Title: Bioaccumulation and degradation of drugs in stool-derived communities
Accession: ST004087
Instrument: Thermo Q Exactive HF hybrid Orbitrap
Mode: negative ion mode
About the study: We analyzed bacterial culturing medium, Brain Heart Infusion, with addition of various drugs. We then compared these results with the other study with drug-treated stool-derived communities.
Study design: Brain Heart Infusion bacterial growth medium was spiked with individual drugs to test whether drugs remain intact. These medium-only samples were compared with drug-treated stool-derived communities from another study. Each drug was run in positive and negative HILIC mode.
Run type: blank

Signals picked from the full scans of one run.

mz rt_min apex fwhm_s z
483.9697 2.51 4.5e4 2 -
240.9452 2.51 4.3e4 8 -
238.8356 2.51 3.7e4 15 -
237.8710 2.51 3.6e4 8 -
308.9330 2.51 3.3e4 4 -
220.9595 2.51 3.3e4 9 -
164.0346 2.51 3.2e4 25 -
100.9666 2.51 3.0e4 3 -
194.9551 2.51 3.0e4 4 -
189.0399 2.51 2.8e4 2 -
140.0345 2.51 2.7e4 14 -
176.8945 2.51 2.5e4 2 -
149.0238 2.51 2.4e4 2 -
201.9571 2.51 2.3e4 5 -
92.0245 2.51 2.0e4 3 -
102.0188 2.52 1.3e5 17 -
164.9564 2.52 1.1e5 4 -
104.9530 2.52 7.5e4 20 -
340.0400 2.52 6.6e4 2 -
316.8747 2.52 6.3e4 7 -
119.9462 2.52 6.2e4 4 -
207.0441 2.52 4.5e4 2 -
224.0468 2.52 4.5e4 2 -
451.0243 2.52 4.3e4 2 -
156.9747 2.52 3.7e4 4 -
421.8837 2.52 3.5e4 3 -
112.6481 2.52 3.3e4 4 -
542.0021 2.52 3.0e4 2 -
325.9061 2.52 2.7e4 5 -
121.9432 2.52 2.5e4 2 -
133.0498 2.53 1.3e5 29 -
264.9344 2.53 8.5e4 4 -
173.9569 2.53 7.4e4 11 -
408.0274 2.53 7.3e4 2 -
255.8804 2.53 7.3e4 4 -
324.9080 2.53 5.1e4 6 -
476.0149 2.53 3.4e4 2 -
187.0219 2.53 3.4e4 6 -
310.9310 2.53 3.2e4 2 -
144.0295 2.53 3.0e4 9 -
228.1239 2.53 3.0e4 5 -
108.0446 2.53 2.5e4 6 -
238.9127 2.53 2.0e4 3 -
252.9034 2.53 1.3e5 17 -
238.9315 2.53 1.0e5 4 -
185.9156 2.53 4.9e4 7 -
84.0082 2.53 4.9e4 15 -
308.9163 2.53 4.7e4 4 -
124.1210 2.53 4.3e4 4 -
112.0144 2.53 3.3e4 8 -
376.9038 2.53 2.9e4 3 -
142.9282 2.54 2.0e5 6 -
117.9183 2.54 1.9e5 7 -
320.8909 2.54 1.8e5 4 -
374.9067 2.54 9.1e4 4 -
468.8968 2.54 8.4e4 3 -
388.8785 2.54 7.4e4 4 -
443.8656 2.54 4.8e4 5 -
153.0299 2.54 3.0e4 11 -
386.8602 2.54 3.0e4 5 -
62.2397 2.54 2.8e4 3 -
83.9297 2.54 2.8e4 5 -
348.8858 2.54 2.6e4 3 -
215.1398 2.54 2.1e4 3 -
102.9311 2.55 1.7e5 7 -
530.8659 2.55 1.6e5 4 -
342.8727 2.55 1.6e5 4 -
410.8609 2.55 1.5e5 4 -
332.9222 2.55 1.1e5 4 -
90.9866 2.55 9.7e4 7 -
128.9277 2.55 9.4e4 5 -
392.8956 2.55 5.2e4 4 -
133.9228 2.55 5.1e4 6 -
614.8238 2.55 4.6e4 3 -
393.8938 2.55 4.4e4 3 -
240.9286 2.55 3.8e4 5 -
84.9377 2.55 3.6e4 7 -
156.0296 2.55 3.3e4 12 -
196.9465 2.55 3.2e4 5 -
303.9135 2.55 3.0e4 5 -
79.2367 2.55 2.9e4 3 -
130.0502 2.56 2.1e5 35 1
306.9191 2.56 1.3e5 5 -
112.9811 2.56 1.2e5 7 -
532.8665 2.56 9.3e4 3 -
398.8865 2.56 9.3e4 3 -
400.9093 2.56 8.0e4 3 -
604.8720 2.56 6.1e4 3 -
86.9854 2.56 5.9e4 3 -
322.9140 2.56 5.4e4 4 -
536.8846 2.56 5.4e4 3 -
142.9954 2.56 5.3e4 3 -
510.8817 2.56 5.1e4 3 -
466.8740 2.56 4.9e4 3 -
265.9507 2.56 4.6e4 5 -
371.9012 2.56 4.5e4 3 -
668.8420 2.56 4.3e4 2 -
401.9255 2.56 3.9e4 4 -
435.8939 2.56 3.5e4 3 -
73.0285 2.56 3.3e4 16 -
